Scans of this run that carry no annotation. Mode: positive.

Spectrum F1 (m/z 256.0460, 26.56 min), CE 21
intense (>50%): 256.046
moderate (15-50%): 194.009

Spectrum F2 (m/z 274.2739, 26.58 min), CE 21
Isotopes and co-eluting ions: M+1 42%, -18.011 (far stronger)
intense (>50%): 274.274
faint (<15%): 94.997; 145.011; 213.895

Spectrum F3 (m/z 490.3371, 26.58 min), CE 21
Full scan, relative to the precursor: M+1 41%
intense (>50%): 88.112; 100.112
moderate (15-50%): 74.040; 212.256; 220.269; 290.798; 307.924; 371.414; 462.307

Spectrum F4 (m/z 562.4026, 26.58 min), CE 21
intense (>50%): 88.112
moderate (15-50%): 562.402
faint (<15%): 139.995; 188.171; 258.883; 299.747; 394.273

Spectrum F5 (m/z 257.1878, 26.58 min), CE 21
intense (>50%): 257.188
faint (<15%): 59.023; 72.051; 73.940; 74.916; 96.955; 122.052; 186.971; 191.024; 195.012; 196.005; 203.086

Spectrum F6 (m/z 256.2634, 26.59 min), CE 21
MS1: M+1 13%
intense (>50%): 256.263
faint (<15%): 194.009

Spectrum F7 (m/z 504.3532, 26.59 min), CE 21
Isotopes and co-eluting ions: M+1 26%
intense (>50%): 102.128
moderate (15-50%): 504.352
faint (<15%): 78.001; 124.835; 124.840; 133.087; 199.097; 307.802; 338.010; 401.157

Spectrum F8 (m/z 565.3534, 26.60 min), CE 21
intense (>50%): 565.354
moderate (15-50%): 239.102; 400.932; 499.597; 556.837
faint (<15%): 139.102; 146.820; 434.181

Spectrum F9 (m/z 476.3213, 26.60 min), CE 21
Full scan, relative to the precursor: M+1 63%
intense (>50%): 74.096; 158.964
moderate (15-50%): 178.978; 194.223; 391.697; 419.238

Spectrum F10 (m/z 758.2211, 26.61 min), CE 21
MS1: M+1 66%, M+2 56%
intense (>50%): 758.221
moderate (15-50%): 299.062
faint (<15%): 80.005; 102.128; 112.960; 127.857; 149.045; 167.055; 184.073; 186.000; 186.012; 187.905; 201.112; 221.084; 225.043; 239.095; 281.051; 341.017; 355.070; 359.029; 415.037; 429.089; 490.883; 503.107; 528.300; 624.882

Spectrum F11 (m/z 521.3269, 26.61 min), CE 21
intense (>50%): 521.327
moderate (15-50%): 133.086; 225.128; 385.180; 512.814
faint (<15%): 205.198; 253.835; 284.008; 295.026; 424.204

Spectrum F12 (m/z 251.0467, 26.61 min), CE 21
intense (>50%): 251.047
faint (<15%): 58.944; 59.026; 67.001; 98.984; 125.070; 193.781

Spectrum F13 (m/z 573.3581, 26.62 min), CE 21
intense (>50%): 203.085; 573.358
moderate (15-50%): 133.086; 225.966; 240.754; 330.284

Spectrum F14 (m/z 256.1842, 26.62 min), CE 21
intense (>50%): 256.184
faint (<15%): 88.076; 194.009

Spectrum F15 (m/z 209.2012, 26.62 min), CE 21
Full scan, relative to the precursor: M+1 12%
intense (>50%): 209.201
faint (<15%): 149.023

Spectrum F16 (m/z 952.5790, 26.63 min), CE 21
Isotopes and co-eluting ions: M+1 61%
intense (>50%): 952.578
moderate (15-50%): 105.070; 133.086
faint (<15%): 172.971; 205.954; 246.066; 281.922; 644.676

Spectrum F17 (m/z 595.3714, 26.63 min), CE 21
intense (>50%): 203.085; 595.372
moderate (15-50%): 133.086; 196.210; 262.010; 359.874
faint (<15%): 549.856

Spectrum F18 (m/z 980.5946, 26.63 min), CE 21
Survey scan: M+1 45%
intense (>50%): 203.086
moderate (15-50%): 136.121; 231.825; 257.906; 432.993; 491.074; 604.746; 679.866; 769.550

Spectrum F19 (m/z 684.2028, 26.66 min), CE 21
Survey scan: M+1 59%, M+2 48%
intense (>50%): 684.203
moderate (15-50%): 355.070; 359.029; 429.089
faint (<15%): 73.025; 73.047; 92.010; 105.070; 145.842; 221.084; 225.042; 239.095; 269.232; 281.051; 285.009; 341.018; 393.103; 430.810

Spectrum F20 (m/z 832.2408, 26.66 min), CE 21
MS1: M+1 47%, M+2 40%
intense (>50%): 355.069; 832.238
moderate (15-50%): 299.062
faint (<15%): 158.964; 220.880; 221.085; 232.019; 281.053; 359.029; 415.035

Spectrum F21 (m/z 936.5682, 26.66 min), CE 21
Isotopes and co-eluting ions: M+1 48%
intense (>50%): 936.570
faint (<15%): 105.070; 106.878; 152.970; 219.225; 225.128; 239.132

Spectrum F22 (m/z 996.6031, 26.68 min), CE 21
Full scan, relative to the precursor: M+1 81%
intense (>50%): 996.601
moderate (15-50%): 105.070
faint (<15%): 133.086; 200.006; 221.048; 434.044; 984.922

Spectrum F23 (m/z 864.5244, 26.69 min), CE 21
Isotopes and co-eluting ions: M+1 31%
intense (>50%): 864.525
faint (<15%): 97.883; 105.070; 133.086; 177.112; 180.198; 329.190; 448.319; 452.195; 743.436; 793.840; 797.331

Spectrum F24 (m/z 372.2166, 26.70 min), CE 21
intense (>50%): 60.081; 356.071

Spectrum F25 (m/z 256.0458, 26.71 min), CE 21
intense (>50%): 194.009; 256.046

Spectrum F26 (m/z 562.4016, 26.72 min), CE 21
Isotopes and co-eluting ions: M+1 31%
intense (>50%): 88.112
moderate (15-50%): 89.116
faint (<15%): 145.939; 193.802; 384.251; 479.123

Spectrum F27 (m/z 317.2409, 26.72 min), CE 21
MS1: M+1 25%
intense (>50%): 102.128
faint (<15%): 100.037; 151.132; 179.829; 299.160; 307.009

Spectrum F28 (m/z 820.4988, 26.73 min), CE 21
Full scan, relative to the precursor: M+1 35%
intense (>50%): 820.500
moderate (15-50%): 89.060; 105.070
faint (<15%): 133.086; 160.838; 299.321; 324.942; 353.371; 394.655; 595.348

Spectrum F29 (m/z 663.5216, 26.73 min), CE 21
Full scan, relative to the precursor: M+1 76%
intense (>50%): 495.266; 551.328; 607.390
moderate (15-50%): 527.670

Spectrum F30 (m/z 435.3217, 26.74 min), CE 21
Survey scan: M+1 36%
intense (>50%): 244.024; 266.116; 370.060

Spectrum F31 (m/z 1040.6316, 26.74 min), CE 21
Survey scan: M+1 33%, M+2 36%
intense (>50%): 1040.630
moderate (15-50%): 133.086
faint (<15%): 119.133; 213.009; 251.144; 329.188; 347.668; 471.790; 567.266; 600.937; 1000.534

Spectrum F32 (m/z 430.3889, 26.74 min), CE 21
intense (>50%): 158.964; 430.389
moderate (15-50%): 311.294
faint (<15%): 55.060; 78.061; 98.985; 102.128; 167.903; 204.155; 258.207

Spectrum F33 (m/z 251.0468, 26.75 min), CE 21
intense (>50%): 251.047
faint (<15%): 98.984; 120.916; 141.929; 150.158; 195.101; 223.075

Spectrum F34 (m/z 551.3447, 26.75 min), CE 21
intense (>50%): 551.348
moderate (15-50%): 133.086; 183.138; 341.408
faint (<15%): 116.924; 122.834; 167.800; 198.882; 410.702; 423.665

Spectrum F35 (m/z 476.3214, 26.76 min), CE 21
intense (>50%): 74.096
moderate (15-50%): 158.964; 364.176; 420.238
faint (<15%): 259.271; 304.353; 334.087; 363.171; 445.685

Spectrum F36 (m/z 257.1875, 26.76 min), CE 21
intense (>50%): 257.267
faint (<15%): 256.264; 257.049; 257.188

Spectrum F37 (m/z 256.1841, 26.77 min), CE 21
intense (>50%): 256.184
faint (<15%): 88.075; 194.009

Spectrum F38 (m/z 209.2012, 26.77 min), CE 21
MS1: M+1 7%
intense (>50%): 209.201
faint (<15%): 149.023; 167.034

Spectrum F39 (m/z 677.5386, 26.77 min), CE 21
intense (>50%): 203.086
moderate (15-50%): 72.909; 107.872; 194.223; 227.769; 238.740; 261.233; 405.139; 492.682; 492.732
faint (<15%): 72.891

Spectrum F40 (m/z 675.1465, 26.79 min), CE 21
intense (>50%): 675.148
moderate (15-50%): 224.020
faint (<15%): 85.023; 95.105; 113.930; 138.955; 194.860; 221.201; 238.243; 265.325

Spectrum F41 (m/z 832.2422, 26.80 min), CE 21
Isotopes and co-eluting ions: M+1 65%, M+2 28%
intense (>50%): 832.237
moderate (15-50%): 221.085; 299.062; 355.070
faint (<15%): 158.964; 215.942; 218.824; 239.095; 281.052; 341.018; 423.843; 429.090; 609.516; 696.848

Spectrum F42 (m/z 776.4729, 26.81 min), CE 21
intense (>50%): 776.472
faint (<15%): 89.060; 99.943; 105.070; 133.086; 237.808; 464.990; 494.506; 653.483

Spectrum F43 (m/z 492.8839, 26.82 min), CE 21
intense (>50%): 102.128
faint (<15%): 85.101; 103.131; 158.964; 492.884

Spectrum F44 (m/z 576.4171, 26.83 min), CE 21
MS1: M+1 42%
intense (>50%): 102.128
moderate (15-50%): 576.417
faint (<15%): 88.112

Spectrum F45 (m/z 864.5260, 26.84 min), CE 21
intense (>50%): 105.070; 114.849; 133.086; 230.860; 234.963; 263.775; 277.728; 331.735; 369.381
moderate (15-50%): 379.983

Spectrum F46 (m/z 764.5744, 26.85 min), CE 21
intense (>50%): 102.128
moderate (15-50%): 764.571
faint (<15%): 158.964; 196.053; 219.814; 424.977; 628.861

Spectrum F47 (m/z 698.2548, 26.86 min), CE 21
intense (>50%): 698.256
moderate (15-50%): 138.028; 141.885; 149.833; 158.965; 193.013; 221.085; 239.094; 243.286; 305.717; 390.720; 458.443; 681.068; 688.615

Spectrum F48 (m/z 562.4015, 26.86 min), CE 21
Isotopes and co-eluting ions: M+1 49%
intense (>50%): 88.112
moderate (15-50%): 562.402
faint (<15%): 151.057; 420.002; 478.883

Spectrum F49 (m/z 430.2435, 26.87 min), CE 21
intense (>50%): 158.964; 311.294; 430.240
faint (<15%): 51.900; 60.081; 62.914; 133.014; 360.026

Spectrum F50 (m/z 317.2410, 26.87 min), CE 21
intense (>50%): 102.128
faint (<15%): 154.975; 299.163

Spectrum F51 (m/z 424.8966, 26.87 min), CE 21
intense (>50%): 158.964; 424.896
moderate (15-50%): 64.978; 89.060; 90.977; 239.149; 288.923; 348.697; 407.336
faint (<15%): 54.974; 77.988; 78.901; 239.135; 365.192

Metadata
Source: Homo sapiens; human cytomegalovirus
MS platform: Thermo Orbitrap Exploris 240
Study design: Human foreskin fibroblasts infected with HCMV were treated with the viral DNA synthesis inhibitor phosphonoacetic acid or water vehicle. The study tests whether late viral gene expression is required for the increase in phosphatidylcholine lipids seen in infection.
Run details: time: 72 hours post infection; material: cultured primary fibroblast cells; treatment: HCMV infection with vehicle (water); strain: primary human foreskin fibroblasts (HFF); method: positive mode, reversed phase C18
Dataset: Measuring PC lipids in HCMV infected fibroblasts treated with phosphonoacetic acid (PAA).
